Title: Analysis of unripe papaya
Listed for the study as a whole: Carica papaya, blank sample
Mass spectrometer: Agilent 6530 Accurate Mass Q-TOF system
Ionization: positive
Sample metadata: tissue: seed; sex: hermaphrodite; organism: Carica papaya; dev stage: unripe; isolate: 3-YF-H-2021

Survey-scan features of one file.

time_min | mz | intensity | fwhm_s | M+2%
3.99 | 143.000 | 2.6e3 | 8 | -
4.01 | 252.121 | 1.4e3 | 7 | -
4.01 | 153.946 | 1.4e3 | 2 | -
4.03 | 303.068 | 1.5e3 | 6 | -
4.04 | 182.980 | 1.6e3 | 7 | -
4.05 | 223.984 | 1.3e3 | 2 | -
4.07 | 153.948 | 1.3e3 | 29 | -
4.13 | 112.006 | 2.2e3 | 70 | -
4.14 | 130.083 | 1.3e3 | 14 | -
4.17 | 128.024 | 1.5e3 | 14 | -
4.18 | 130.964 | 1.8e3 | 31 | -
4.18 | 182.978 | 1.9e3 | 13 | -
4.18 | 128.950 | 1.4e3 | 3 | -
4.18 | 129.019 | 1.2e3 | 8 | -
4.20 | 158.000 | 1.8e3 | 14 | -
4.22 | 180.136 | 2.8e3 | 9 | -
4.25 | 228.159 | 1.2e3 | 2 | -
4.26 | 130.085 | 1.3e3 | 7 | -
4.26 | 175.974 | 1.2e3 | 47 | -
4.28 | 186.956 | 1.3e3 | 2 | -
4.29 | 142.999 | 2.5e3 | 17 | -
4.30 | 140.952 | 1.3e3 | 3 | -
4.32 | 149.951 | 3.0e3 | 83 | -
4.32 | 151.948 | 1.9e3 | 40 | -
4.36 | 303.067 | 1.6e3 | 2 | -
4.37 | 182.973 | 1.5e3 | 2 | -
4.38 | 129.021 | 1.6e3 | 10 | -
4.38 | 223.987 | 1.4e3 | 21 | -
4.40 | 303.069 | 2.1e3 | 10 | -
4.40 | 202.998 | 1.2e3 | 23 | -
4.42 | 217.150 | 1.9e3 | 2 | -
4.43 | 143.000 | 2.7e3 | 28 | -
4.43 | 223.987 | 1.3e3 | 7 | -
4.43 | 153.949 | 1.3e3 | 6 | -
4.44 | 182.979 | 1.7e3 | 10 | -
4.44 | 128.952 | 1.2e3 | 3 | -
4.47 | 217.153 | 2.1e3 | 9 | -
4.47 | 129.020 | 1.2e3 | 6 | -
4.48 | 152.035 | 1.6e3 | 28 | -
4.50 | 128.025 | 1.3e3 | 8 | -
